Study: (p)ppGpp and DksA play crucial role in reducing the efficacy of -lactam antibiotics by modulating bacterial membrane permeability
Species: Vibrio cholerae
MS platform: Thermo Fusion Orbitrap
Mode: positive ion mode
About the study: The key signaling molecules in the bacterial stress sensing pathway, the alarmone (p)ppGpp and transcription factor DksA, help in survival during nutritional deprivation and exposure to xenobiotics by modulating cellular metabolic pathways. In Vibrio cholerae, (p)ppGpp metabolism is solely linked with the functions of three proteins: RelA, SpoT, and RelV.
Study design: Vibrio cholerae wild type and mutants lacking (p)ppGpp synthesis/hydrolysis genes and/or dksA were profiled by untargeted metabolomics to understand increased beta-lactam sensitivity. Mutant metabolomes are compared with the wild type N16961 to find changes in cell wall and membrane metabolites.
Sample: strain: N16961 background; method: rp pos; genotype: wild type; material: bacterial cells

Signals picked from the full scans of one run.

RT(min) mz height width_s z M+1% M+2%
10.62 425.135 2.4e4 16 - - -
10.62 454.293 2.4e4 14 - - -
10.62 383.156 2.2e4 7 - - -
10.62 433.156 1.9e4 11 - - -
10.62 267.033 1.8e4 111 - - -
10.62 686.439 1.8e4 39 - - -
10.62 679.598 1.8e4 26 - - -
10.62 507.269 1.7e4 12 - - -
10.62 417.103 1.7e4 19 - - -
10.62 419.118 1.4e4 9 - - -
10.62 373.121 1.4e4 7 - - -
10.65 369.231 3.6e4 12 - - -
10.65 434.267 3.1e4 11 - - -
10.65 245.190 2.8e4 9 - - -
10.65 353.266 2.3e4 19 - - -
10.65 269.190 1.8e4 34 - - -
10.65 425.362 1.8e4 34 - - -
10.65 485.288 1.7e4 12 - - -
10.65 830.398 1.7e4 11 - - -
10.65 175.133 1.4e4 25 - - -
10.67 399.241 4.9e4 7 - - -
10.67 553.390 4.6e4 14 1 33 -
10.67 506.196 2.7e4 12 - - -
10.67 431.179 2.7e4 14 - - -
10.67 706.502 1.6e4 11 - - -
10.67 250.201 1.4e4 18 - - -
10.70 298.347 3.0e4 14 - - -
10.70 523.360 1.9e4 11 - - -
10.70 589.480 1.6e4 41 - - -
10.73 228.196 5.2e4 11 - - -
10.73 363.311 4.3e4 7 - - -
10.73 285.221 2.2e4 46 - - -
10.73 408.308 2.2e4 7 - - -
10.76 401.341 4.2e4 9 - - -
10.76 275.237 3.4e4 37 - - -
10.76 331.227 1.8e4 53 - - -
10.76 685.204 1.5e4 53 - - -
10.76 193.120 1.3e4 14 - - -
10.76 723.485 1.2e4 14 - - -
10.76 591.497 1.2e4 9 - - -
10.76 334.310 1.1e4 7 - - -
10.76 297.083 1.1e4 11 - - -
10.79 318.264 2.5e4 12 - - -
10.79 301.216 2.1e4 44 - - -
10.79 738.494 1.9e4 39 - - -
10.79 950.975 1.5e4 25 - - -
10.79 921.624 1.4e4 12 - - -
10.79 483.368 1.4e4 14 - - -
10.79 112.120 1.3e4 12 - - -
10.79 206.102 1.2e4 30 - - -
10.82 327.252 3.1e4 11 - - -
10.82 736.508 3.0e4 78 - - -
10.82 265.253 2.8e4 11 - - -
10.82 316.285 2.6e4 12 - - -
10.82 764.207 1.7e4 19 - - -
10.82 610.541 1.5e4 65 - - -
10.82 824.523 1.4e4 12 - - -
10.82 663.571 1.3e4 18 - - -
10.85 514.651 3.0e4 14 - - -
10.85 684.203 3.0e4 58 - - -
10.85 498.400 2.9e4 11 - - -
10.85 388.355 2.9e4 9 - - -
10.85 542.426 2.1e4 9 - - -
10.85 328.321 1.8e4 16 - - -
10.85 267.268 1.6e4 30 - - -
10.85 686.201 1.3e4 14 - - -
10.85 154.131 1.2e4 14 - - -
10.88 727.460 5.2e4 7 - - -
10.88 460.800 4.3e4 7 - - -
10.88 414.322 4.2e4 7 - - -
10.88 810.557 4.0e4 7 - - -
10.88 328.285 3.5e4 7 - - -
10.88 529.374 3.0e4 7 - - -
10.88 441.321 2.4e4 7 - - -
10.88 367.336 1.9e4 92 - - -
10.91 445.171 4.8e4 14 - - -
10.91 617.426 3.0e4 7 - - -
10.91 735.191 2.9e4 55 - - -
10.91 439.150 2.4e4 9 - - -
10.91 383.316 1.7e4 48 - - -
10.91 267.232 1.2e4 9 - - -
10.94 697.354 5.1e4 9 1 41 -
10.94 719.336 5.0e4 9 1 35 -
10.94 443.177 3.4e4 12 - - -
10.94 435.216 3.0e4 12 - - -
10.94 445.247 2.2e4 11 - - -
10.94 387.137 2.0e4 9 - - -
10.94 688.603 1.9e4 48 - - -
10.94 482.369 1.5e4 7 - - -
10.94 118.069 1.4e4 14 - - -
10.94 714.381 1.3e4 7 - - -
10.97 397.172 5.0e4 11 - - -
10.97 168.978 5.0e4 14 - - -
10.97 231.174 3.7e4 7 - - -
10.97 413.221 2.5e4 9 - - -
10.97 431.119 2.4e4 11 - - -
10.97 447.171 2.1e4 11 - - -
10.97 369.352 2.1e4 87 - - -
10.97 172.979 1.1e4 9 - - -
11.00 688.520 5.1e4 12 1 41 -
